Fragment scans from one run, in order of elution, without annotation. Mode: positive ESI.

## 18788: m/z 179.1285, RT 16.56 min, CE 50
pk 41.356 10; pk 57.531 10; pk 72.081 16; pk 84.081 100; pk 92.131 13; pk 122.335 10

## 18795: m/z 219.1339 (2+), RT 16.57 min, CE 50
pk 59.833 13; pk 60.044 77; pk 71.590 12; pk 72.081 37; pk 74.060 100; pk 84.081 67; pk 86.096 66; pk 132.102 19; pk 147.113 15; pk 160.685 13; pk 173.129 15; pk 215.364 15; pk 228.415 28; pk 286.702 12

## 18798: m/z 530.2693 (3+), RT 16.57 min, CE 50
pk 223.993 33; pk 228.408 100; pk 263.985 33; pk 309.688 38; pk 564.257 37; pk 1542.902 44

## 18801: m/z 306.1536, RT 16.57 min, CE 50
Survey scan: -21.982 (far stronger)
pk 100.130 24; pk 106.959 21; pk 178.059 100; pk 195.785 25; pk 306.151 57

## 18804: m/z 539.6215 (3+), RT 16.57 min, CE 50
pk 154.776 7; pk 177.530 6; pk 228.397 38; pk 228.429 100; pk 459.350 6; pk 505.396 6; pk 997.573 6

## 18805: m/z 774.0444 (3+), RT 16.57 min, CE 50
pk 199.274 29; pk 228.412 100; pk 230.526 24; pk 452.945 23; pk 752.715 53; pk 753.042 66; pk 1022.062 25; pk 1880.382 30; pk 2264.114 28

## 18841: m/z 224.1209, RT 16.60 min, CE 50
pk 53.376 58; pk 53.380 51; pk 84.081 100; pk 110.071 60; pk 135.433 51

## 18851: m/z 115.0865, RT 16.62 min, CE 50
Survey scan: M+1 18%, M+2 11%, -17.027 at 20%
pk 70.065 100; pk 82.084 4; pk 97.075 4; pk 115.087 10

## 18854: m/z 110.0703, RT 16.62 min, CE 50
pk 56.050 15; pk 83.060 71; pk 93.045 31; pk 110.071 100

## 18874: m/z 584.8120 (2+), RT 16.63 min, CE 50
pk 157.924 18; pk 164.972 17; pk 184.647 17; pk 228.407 100; pk 228.439 33; pk 257.104 19; pk 388.331 20; pk 521.428 20

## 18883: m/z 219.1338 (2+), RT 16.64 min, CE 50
pk 56.050 20; pk 60.044 52; pk 68.688 9; pk 71.665 9; pk 72.081 36; pk 74.060 100; pk 84.081 18; pk 86.097 46; pk 94.988 10; pk 100.797 9; pk 132.102 12; pk 208.079 11; pk 228.431 20; pk 315.754 9

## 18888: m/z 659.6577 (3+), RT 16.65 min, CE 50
pk 219.152 10; pk 228.396 27; pk 228.428 100; pk 262.248 7; pk 459.456 9; pk 624.743 8; pk 672.906 8; pk 831.067 8; pk 911.449 22; pk 911.949 23; pk 1034.729 10; pk 1580.737 9; pk 1809.523 10

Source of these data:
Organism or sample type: Escherichia coli
MS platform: Thermo Orbitrap Exploris 240
Run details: time: 2 h; strain: clinical isolate; dose: 4x MIC; material: culture supernatant
Title: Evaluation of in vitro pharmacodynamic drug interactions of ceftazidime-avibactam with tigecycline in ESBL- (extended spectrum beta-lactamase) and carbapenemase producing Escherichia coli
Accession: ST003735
